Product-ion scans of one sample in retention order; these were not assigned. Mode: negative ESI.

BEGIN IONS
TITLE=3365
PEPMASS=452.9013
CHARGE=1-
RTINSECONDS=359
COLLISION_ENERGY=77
59.0139 100
156.9909 40
158.9889 11
END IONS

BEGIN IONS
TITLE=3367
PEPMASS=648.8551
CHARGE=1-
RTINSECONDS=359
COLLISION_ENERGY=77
156.9908 100
158.9888 15
294.9029 3
END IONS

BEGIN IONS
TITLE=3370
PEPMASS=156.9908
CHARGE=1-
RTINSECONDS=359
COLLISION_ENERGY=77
59.0139 100
END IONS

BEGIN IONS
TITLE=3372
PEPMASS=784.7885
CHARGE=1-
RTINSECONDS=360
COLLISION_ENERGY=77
156.9909 100
294.9032 81
392.8797 42
236.8614 9
334.8390 4
530.7927 4
432.8152 3
END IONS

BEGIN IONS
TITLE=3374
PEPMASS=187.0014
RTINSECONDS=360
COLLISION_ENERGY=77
89.0245 100
59.0140 3
END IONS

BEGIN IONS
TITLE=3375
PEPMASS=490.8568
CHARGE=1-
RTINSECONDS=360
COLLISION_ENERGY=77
59.0139 100
156.9910 45
294.9035 7
END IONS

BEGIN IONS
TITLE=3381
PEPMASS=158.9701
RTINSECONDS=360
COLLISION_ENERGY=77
59.0139 100
61.0181 5
END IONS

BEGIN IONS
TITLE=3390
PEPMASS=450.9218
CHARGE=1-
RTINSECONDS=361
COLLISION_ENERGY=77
59.0139 100
156.9910 38
END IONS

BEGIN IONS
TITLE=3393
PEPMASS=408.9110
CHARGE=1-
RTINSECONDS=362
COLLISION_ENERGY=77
59.0139 100
156.9909 36
236.8608 2
END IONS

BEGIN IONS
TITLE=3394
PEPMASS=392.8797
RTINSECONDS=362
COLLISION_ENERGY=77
59.0139 100
156.9909 19
238.8597 2
END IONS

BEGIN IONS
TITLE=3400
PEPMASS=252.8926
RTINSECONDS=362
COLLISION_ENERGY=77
59.0139 100
57.9758 2
END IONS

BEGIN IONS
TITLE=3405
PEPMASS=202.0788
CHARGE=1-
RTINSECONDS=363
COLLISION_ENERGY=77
59.0138 100
72.0749 7
199.0223 7
183.7747 6
57.0399 6
78.0756 6
52.9404 6
END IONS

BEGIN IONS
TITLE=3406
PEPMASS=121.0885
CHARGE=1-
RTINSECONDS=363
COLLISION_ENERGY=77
121.0886 100
76.0396 3
61.0206 1
END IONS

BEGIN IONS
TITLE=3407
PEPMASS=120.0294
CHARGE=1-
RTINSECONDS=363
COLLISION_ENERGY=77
76.0396 100
75.0362 93
120.0293 11
58.0291 9
57.0258 7
79.9575 5
61.9884 3
72.9998 2
98.0733 2
96.8875 2
END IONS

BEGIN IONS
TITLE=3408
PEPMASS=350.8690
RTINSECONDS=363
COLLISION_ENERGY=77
59.0138 100
156.9909 9
END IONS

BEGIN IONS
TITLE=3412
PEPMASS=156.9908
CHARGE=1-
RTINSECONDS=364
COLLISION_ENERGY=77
59.0138 100
END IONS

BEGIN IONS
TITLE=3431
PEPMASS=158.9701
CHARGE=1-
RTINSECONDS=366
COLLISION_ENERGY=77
59.0138 100
61.0181 7
114.9202 3
60.9931 3
99.0089 3
71.0139 2
END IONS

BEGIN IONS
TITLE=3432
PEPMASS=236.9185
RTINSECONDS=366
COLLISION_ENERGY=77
59.0138 100
72.9697 20
59.9853 19
95.9857 8
130.9387 8
116.9286 7
99.0065 5
99.9260 3
87.0089 3
98.9491 2
END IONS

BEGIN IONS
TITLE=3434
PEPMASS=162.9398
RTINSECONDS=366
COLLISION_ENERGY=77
61.9884 100
118.9926 50
68.0255 6
119.0502 5
45.9935 4
72.9932 4
101.0246 3
106.1383 3
41.9985 2
END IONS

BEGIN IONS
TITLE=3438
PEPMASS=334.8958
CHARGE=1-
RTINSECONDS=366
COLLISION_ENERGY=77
59.0139 100
236.8612 37
59.9853 7
72.9698 7
99.0066 6
141.0172 5
156.9911 4
167.0210 3
236.9188 3
130.9390 3
END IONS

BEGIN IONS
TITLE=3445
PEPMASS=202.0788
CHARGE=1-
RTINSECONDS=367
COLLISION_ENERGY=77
59.0138 100
61.9883 26
91.1534 7
95.5375 6
76.1163 6
70.2800 6
104.6581 6
49.3363 6
63.5942 5
146.9113 5
END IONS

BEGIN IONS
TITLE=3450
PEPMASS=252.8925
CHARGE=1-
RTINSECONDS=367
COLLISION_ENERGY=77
59.0138 100
57.9758 5
102.0335 3
END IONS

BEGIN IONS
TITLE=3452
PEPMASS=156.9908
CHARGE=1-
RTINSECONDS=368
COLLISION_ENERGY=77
59.0138 100
END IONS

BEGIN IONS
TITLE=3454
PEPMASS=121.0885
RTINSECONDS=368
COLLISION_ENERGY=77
121.0886 100
76.0396 4
61.0205 1
46.0015 1
108.0219 1
END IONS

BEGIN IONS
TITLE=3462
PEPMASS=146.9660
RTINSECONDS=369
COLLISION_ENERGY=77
61.9883 100
45.9935 3
END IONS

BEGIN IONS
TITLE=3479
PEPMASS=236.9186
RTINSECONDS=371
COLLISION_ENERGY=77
59.0138 100
116.9285 18
99.0064 5
99.9260 5
59.9854 5
87.0088 5
194.9817 4
141.0200 3
72.9699 3
121.0412 2
END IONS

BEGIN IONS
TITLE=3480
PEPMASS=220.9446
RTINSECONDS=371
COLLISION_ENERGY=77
59.0138 100
59.9853 18
56.9958 14
99.0063 9
178.9846 5
72.9698 5
END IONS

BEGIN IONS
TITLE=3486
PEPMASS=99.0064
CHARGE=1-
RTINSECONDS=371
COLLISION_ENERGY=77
59.0139 100
71.0140 4
99.0089 3
END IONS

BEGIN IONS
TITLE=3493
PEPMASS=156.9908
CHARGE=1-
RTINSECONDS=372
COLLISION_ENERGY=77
59.0138 100
END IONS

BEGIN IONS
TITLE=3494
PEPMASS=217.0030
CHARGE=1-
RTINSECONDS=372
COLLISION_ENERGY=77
59.0138 100
174.9924 29
217.0030 18
132.9821 3
END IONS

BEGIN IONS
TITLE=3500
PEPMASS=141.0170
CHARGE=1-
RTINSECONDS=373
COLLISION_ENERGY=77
59.0138 100
END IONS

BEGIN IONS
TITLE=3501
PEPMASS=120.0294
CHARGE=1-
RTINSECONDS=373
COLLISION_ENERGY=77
75.0362 100
76.0396 90
120.0295 12
61.9884 9
58.0291 6
57.0258 5
79.9574 3
40.9751 3
68.9616 2
92.0565 2
END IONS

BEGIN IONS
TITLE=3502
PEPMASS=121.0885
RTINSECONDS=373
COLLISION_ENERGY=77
121.0886 100
76.0396 5
61.0205 2
40.0193 1
107.0488 1
63.0057 1
END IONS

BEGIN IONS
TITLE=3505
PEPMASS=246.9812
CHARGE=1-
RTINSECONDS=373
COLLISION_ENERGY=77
59.0138 100
141.0169 45
165.0404 4
61.9884 3
182.9891 2
END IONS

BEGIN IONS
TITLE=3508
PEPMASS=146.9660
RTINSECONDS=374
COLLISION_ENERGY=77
61.9883 100
45.9935 3
END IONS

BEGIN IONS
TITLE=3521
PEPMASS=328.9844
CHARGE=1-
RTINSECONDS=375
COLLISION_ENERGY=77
59.0138 100
141.0170 81
246.9813 32
164.9784 5
59.9854 2
188.9398 2
END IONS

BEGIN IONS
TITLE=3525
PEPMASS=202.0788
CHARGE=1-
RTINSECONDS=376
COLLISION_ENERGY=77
59.0138 100
61.9884 84
50.9382 7
146.0366 7
86.0307 7
104.9113 6
END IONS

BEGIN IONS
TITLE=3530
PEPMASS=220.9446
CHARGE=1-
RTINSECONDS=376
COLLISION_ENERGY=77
59.0138 100
59.9854 9
56.9959 8
99.0065 8
178.9844 6
76.9702 3
122.9678 3
161.0457 3
53.9175 2
END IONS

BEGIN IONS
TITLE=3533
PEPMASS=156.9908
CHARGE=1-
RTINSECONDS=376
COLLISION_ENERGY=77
59.0139 100
112.9225 3
END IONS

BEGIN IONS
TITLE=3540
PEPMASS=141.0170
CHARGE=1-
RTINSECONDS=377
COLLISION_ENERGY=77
59.0139 100
END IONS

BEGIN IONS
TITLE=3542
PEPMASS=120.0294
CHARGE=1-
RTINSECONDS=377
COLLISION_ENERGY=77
76.0396 100
75.0362 99
79.9574 21
120.0295 12
61.9884 9
57.0258 6
58.0289 3
77.9697 3
96.0595 3
93.9472 2
END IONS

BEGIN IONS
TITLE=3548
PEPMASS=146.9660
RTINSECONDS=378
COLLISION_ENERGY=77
61.9884 100
45.9935 2
END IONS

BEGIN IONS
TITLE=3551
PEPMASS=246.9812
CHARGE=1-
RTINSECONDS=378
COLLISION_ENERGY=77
59.0139 100
141.0171 36
61.9885 10
118.1072 6
153.9658 6
END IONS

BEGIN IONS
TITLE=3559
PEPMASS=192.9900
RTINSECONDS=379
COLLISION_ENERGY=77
61.9884 100
63.9625 7
148.9402 6
108.0126 2
45.9935 2
END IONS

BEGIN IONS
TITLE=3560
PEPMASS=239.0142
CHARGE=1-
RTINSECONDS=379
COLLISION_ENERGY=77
108.0125 100
63.9625 95
64.9703 10
194.9642 10
END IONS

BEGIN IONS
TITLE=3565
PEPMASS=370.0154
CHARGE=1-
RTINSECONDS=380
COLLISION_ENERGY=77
108.0125 100
63.9624 74
194.9641 13
239.0142 12
64.9703 7
END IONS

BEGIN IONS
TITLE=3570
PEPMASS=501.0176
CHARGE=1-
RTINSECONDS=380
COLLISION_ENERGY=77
108.0125 100
63.9624 75
239.0142 24
194.9641 14
64.9702 6
78.9591 2
END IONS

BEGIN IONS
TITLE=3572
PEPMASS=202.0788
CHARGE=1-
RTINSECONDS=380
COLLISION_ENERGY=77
59.0139 100
61.9885 33
54.8928 9
105.8692 8
48.0282 8
END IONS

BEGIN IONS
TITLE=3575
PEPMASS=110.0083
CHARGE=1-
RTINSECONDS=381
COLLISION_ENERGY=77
65.9583 100
110.0084 13
66.9661 9
END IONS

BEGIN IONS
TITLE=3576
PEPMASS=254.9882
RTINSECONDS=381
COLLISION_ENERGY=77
124.0075 100
108.0125 92
63.9625 84
79.9574 34
64.9703 14
END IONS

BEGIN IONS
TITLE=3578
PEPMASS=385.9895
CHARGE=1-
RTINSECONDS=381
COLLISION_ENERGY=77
108.0125 100
63.9625 63
124.0074 45
79.9574 15
239.0143 13
64.9704 9
194.9647 8
61.9883 3
118.9420 3
258.9229 3
END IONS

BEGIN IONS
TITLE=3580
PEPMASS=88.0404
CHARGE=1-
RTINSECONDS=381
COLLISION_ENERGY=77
88.0404 100
END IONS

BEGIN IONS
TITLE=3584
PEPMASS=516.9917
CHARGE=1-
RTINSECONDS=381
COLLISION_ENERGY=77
108.0125 100
63.9625 54
61.9884 29
78.9592 27
224.0687 22
124.0075 16
239.0144 11
115.0517 11
141.0168 10
126.0280 10
END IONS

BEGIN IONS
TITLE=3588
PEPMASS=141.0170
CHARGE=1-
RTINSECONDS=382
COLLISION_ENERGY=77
59.0138 100
END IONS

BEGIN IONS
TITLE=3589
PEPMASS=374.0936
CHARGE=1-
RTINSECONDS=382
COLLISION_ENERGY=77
61.9884 100
END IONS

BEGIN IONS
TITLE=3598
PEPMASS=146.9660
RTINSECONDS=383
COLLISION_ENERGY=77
61.9884 100
45.9935 4
END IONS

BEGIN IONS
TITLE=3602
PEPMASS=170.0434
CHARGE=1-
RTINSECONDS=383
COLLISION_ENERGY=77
88.0404 100
59.0139 9
END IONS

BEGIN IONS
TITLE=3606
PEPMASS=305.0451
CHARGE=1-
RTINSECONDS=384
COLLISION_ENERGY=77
59.0139 100
141.0170 52
END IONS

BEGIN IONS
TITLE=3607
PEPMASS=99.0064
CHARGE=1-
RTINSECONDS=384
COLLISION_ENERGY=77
59.0139 100
END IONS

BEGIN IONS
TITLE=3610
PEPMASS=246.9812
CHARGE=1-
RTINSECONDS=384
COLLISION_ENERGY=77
59.0138 100
141.0170 38
78.9590 2
END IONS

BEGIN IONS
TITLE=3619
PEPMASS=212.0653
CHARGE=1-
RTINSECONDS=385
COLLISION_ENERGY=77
88.0404 100
130.0623 22
END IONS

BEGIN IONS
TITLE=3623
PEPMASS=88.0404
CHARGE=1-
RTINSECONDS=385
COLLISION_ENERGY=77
88.0405 100
43.0190 1
END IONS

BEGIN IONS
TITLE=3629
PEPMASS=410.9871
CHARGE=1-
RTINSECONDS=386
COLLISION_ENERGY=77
246.9813 100
141.0170 69
59.0139 65
164.9781 5
328.9847 2
END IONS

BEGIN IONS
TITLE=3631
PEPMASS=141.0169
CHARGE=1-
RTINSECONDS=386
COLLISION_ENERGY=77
59.0139 100
END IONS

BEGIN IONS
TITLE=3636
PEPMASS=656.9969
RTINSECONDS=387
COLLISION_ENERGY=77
246.9813 100
328.9845 80
141.0170 64
270.9426 9
434.9485 7
352.9451 7
410.9871 6
164.9782 5
516.9517 4
598.9547 3
END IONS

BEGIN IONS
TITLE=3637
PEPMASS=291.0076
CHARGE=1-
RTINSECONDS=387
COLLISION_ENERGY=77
59.0139 100
127.0014 82
141.0170 42
END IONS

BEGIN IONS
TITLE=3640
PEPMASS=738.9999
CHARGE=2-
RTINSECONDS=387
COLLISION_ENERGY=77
246.9813 100
328.9845 83
410.9870 35
352.9450 11
598.9550 7
434.9485 7
680.9578 5
270.9425 4
516.9517 4
164.9782 2
END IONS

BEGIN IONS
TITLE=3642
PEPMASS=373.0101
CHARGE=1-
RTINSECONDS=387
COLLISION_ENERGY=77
127.0014 100
59.0139 81
141.0170 76
END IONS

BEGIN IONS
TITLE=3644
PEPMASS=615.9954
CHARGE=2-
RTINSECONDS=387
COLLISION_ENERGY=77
352.9451 100
141.0171 86
434.9484 72
270.9427 72
516.9516 49
598.9550 45
246.9813 24
328.9847 13
188.9393 10
680.9578 9
END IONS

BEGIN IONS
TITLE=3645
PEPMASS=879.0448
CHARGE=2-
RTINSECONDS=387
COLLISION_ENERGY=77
305.0232 100
223.0201 64
387.0258 38
469.0286 5
END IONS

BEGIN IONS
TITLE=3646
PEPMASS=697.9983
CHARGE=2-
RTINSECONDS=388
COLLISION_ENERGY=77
352.9449 100
598.9546 65
434.9482 58
270.9425 48
516.9513 45
680.9575 34
246.9813 23
328.9844 16
188.9391 8
599.9572 7
END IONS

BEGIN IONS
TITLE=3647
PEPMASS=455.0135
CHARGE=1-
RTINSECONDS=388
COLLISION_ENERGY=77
127.0014 100
141.0171 100
59.0139 91
209.0045 4
223.0205 3
END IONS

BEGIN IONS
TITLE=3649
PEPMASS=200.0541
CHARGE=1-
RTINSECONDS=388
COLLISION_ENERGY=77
118.0511 100
72.0092 27
74.0248 12
END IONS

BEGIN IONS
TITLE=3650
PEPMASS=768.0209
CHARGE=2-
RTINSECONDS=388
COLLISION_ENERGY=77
246.9813 100
410.9870 82
328.9845 81
492.9903 32
574.9937 24
223.0200 16
305.0231 12
656.9957 9
352.9445 7
411.9905 6
END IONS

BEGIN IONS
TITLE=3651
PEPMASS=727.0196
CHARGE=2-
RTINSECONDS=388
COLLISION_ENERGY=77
246.9813 100
328.9844 74
410.9869 70
492.9903 21
574.9935 16
223.0202 10
352.9447 10
305.0237 6
598.9529 6
656.9973 6
END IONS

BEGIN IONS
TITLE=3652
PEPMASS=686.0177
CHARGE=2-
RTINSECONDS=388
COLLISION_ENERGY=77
246.9813 100
328.9844 77
410.9869 63
492.9906 20
352.9449 15
358.0103 10
574.9930 9
434.9481 8
598.9556 8
276.0076 7
END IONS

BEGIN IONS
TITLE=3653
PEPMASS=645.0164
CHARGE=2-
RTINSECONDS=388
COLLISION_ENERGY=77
141.0171 100
246.9813 76
328.9844 60
410.9872 52
352.9451 26
434.9488 16
492.9917 13
270.9423 13
200.0544 10
516.9532 10
END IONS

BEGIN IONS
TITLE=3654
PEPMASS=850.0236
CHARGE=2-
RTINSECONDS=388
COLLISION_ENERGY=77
246.9812 100
328.9844 86
410.9869 75
574.9930 29
492.9905 29
223.0200 17
305.0233 16
656.9962 15
352.9444 8
434.9477 6
END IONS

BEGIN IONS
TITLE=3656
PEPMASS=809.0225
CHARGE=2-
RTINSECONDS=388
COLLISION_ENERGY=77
246.9812 100
328.9843 89
410.9870 78
492.9903 28
574.9937 23
223.0197 14
305.0230 13
352.9453 12
656.9960 10
434.9489 8
END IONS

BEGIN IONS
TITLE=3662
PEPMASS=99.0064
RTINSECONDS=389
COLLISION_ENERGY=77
59.0139 100
99.0064 2
END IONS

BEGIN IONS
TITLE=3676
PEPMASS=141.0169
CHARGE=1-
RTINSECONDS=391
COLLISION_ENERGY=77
59.0139 100
END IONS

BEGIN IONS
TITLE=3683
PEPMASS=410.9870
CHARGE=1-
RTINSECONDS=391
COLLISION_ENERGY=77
246.9813 100
141.0170 67
59.0139 62
164.9780 5
328.9853 2
END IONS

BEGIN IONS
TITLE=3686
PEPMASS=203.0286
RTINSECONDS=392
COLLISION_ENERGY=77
61.9883 100
118.0510 13
59.0139 4
72.0092 3
121.0886 3
159.0024 2
END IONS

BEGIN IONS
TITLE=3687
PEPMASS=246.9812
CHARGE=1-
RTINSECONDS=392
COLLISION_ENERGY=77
59.0138 100
141.0170 40
END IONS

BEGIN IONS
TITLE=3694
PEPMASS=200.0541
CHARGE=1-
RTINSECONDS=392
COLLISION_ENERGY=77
118.0510 100
72.0091 29
74.0248 12
59.0139 4
END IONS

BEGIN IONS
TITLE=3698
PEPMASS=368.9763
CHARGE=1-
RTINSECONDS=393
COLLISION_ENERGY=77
204.9707 100
59.0139 75
141.0171 16
246.9812 8
99.0065 6
286.9742 6
188.9394 6
59.9854 2
END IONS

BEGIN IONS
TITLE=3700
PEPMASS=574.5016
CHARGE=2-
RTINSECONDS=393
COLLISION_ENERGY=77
246.9813 100
328.9846 57
141.0171 45
164.9782 4
270.9425 2
410.9856 2
END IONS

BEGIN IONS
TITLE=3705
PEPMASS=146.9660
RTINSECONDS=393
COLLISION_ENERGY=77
61.9884 100
45.9935 3
END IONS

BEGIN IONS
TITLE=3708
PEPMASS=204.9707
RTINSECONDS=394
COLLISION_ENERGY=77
59.0139 100
99.0063 11
204.9710 4
END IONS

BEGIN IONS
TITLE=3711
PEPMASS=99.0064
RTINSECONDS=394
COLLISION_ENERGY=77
59.0139 100
99.0060 2
END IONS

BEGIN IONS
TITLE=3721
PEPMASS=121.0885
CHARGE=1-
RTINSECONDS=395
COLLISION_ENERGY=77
121.0885 100
76.0396 3
40.0193 3
61.0207 1
74.0502 1
80.0042 1
66.9483 1
END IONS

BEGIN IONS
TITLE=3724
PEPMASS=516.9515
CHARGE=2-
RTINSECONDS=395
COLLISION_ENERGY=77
270.9426 100
188.9394 75
352.9450 71
400.8683 13
141.0170 10
206.9505 5
482.8704 4
118.0510 3
506.8319 3
564.8752 2
END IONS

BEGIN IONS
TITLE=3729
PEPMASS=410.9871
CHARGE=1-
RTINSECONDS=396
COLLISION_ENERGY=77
246.9812 100
141.0170 80
59.0138 77
164.9780 7
182.9888 2
END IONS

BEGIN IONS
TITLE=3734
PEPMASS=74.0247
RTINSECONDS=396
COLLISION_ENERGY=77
74.0247 100
END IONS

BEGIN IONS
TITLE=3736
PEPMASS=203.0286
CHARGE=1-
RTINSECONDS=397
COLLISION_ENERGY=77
61.9884 100
118.0511 13
72.0091 4
59.0139 3
159.0024 2
END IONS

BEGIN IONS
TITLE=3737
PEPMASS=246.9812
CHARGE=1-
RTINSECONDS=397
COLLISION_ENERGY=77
59.0139 100
141.0170 44
164.9783 3
END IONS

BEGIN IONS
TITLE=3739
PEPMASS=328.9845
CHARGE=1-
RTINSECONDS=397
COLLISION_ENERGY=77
59.0139 100
141.0170 87
246.9814 41
164.9784 5
182.9892 3
END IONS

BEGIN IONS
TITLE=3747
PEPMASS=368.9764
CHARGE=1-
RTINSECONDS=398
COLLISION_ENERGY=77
204.9707 100
59.0139 82
141.0170 18
188.9396 16
99.0064 10
246.9810 8
286.9741 5
61.9886 4
59.9854 2
270.9427 2
END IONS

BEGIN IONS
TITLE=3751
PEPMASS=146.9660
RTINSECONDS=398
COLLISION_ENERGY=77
61.9883 100
45.9934 3
END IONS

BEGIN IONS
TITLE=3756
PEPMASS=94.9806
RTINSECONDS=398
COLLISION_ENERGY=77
76.9701 100
94.9806 73
59.9673 2
END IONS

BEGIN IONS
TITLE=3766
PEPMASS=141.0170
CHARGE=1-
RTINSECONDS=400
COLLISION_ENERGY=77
59.0138 100
END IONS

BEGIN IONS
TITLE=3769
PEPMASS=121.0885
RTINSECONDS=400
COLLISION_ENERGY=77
121.0886 100
76.0395 3
93.0345 1
61.0205 1
95.0634 1
59.0138 1
40.0192 1
44.0094 1
103.9411 1
112.8723 1
END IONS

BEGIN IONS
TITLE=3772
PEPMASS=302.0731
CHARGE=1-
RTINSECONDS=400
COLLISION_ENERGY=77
61.9884 100
59.0139 4
END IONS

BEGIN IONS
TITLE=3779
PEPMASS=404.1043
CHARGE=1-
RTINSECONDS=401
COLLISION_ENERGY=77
61.9883 100
END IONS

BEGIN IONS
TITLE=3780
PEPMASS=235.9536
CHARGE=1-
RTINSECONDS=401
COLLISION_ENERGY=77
61.9884 100
121.0408 32
59.0139 25
179.1194 6
152.1724 5
64.9364 5
146.8535 5
69.0573 5
69.8867 5
END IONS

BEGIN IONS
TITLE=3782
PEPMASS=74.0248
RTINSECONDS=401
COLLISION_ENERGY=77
74.0248 100
74.0603 2
END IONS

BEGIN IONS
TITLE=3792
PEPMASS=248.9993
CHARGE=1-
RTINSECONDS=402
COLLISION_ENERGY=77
166.9962 100
86.9699 11
73.0294 4
61.9884 2
END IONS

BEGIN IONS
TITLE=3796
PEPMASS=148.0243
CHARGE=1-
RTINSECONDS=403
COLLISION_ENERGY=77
104.0347 100
103.9568 79
103.0312 73
46.9962 37
59.0414 32
61.9884 21
62.9856 10
76.0395 10
75.0363 9
82.1034 9
END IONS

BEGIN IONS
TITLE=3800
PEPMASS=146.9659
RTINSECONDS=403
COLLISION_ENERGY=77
61.9884 100
102.0278 9
103.0313 8
58.0379 3
45.9934 3
END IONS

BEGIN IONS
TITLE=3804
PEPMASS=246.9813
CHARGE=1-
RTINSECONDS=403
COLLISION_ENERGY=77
59.0138 100
141.0169 38
61.9884 3
164.9783 2
END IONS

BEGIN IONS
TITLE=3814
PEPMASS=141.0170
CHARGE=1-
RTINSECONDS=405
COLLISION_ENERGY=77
59.0139 100
END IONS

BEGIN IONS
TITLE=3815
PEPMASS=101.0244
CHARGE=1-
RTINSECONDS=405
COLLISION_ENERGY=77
101.0244 100
57.0346 25
73.0296 9
56.9958 6
61.9884 5
71.0138 3
55.0189 3
59.0139 2
93.9699 1
96.9676 1
END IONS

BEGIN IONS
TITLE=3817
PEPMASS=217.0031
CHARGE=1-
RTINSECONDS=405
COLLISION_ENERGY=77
59.0138 100
174.9925 25
217.0030 14
132.9823 2
118.9666 2
END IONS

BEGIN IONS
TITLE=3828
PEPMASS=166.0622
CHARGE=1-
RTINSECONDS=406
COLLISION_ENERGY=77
60.0447 100
103.0587 42
104.0619 27
104.0344 23
166.0625 20
164.1961 18
90.9826 17
99.0675 16
47.9038 15
64.0748 14
END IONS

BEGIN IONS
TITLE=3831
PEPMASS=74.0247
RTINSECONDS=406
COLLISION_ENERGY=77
74.0248 100
END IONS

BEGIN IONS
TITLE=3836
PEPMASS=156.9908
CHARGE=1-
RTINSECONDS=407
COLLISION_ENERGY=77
59.0138 100
112.9225 13
END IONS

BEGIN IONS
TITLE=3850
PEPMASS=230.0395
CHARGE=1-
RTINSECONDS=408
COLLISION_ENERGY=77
61.9883 100
145.0619 20
127.0513 5
128.0356 2
END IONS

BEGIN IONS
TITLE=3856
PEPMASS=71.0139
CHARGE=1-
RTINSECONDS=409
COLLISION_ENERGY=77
71.0139 100
END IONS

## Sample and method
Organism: Mus musculus
Mass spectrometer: Thermo orbitrap exploris 240
Genotype: control (empty vector)
Material: differentiated brown adipocytes
Time: 24 h
Treatment: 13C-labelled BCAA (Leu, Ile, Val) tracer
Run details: Cell
Study: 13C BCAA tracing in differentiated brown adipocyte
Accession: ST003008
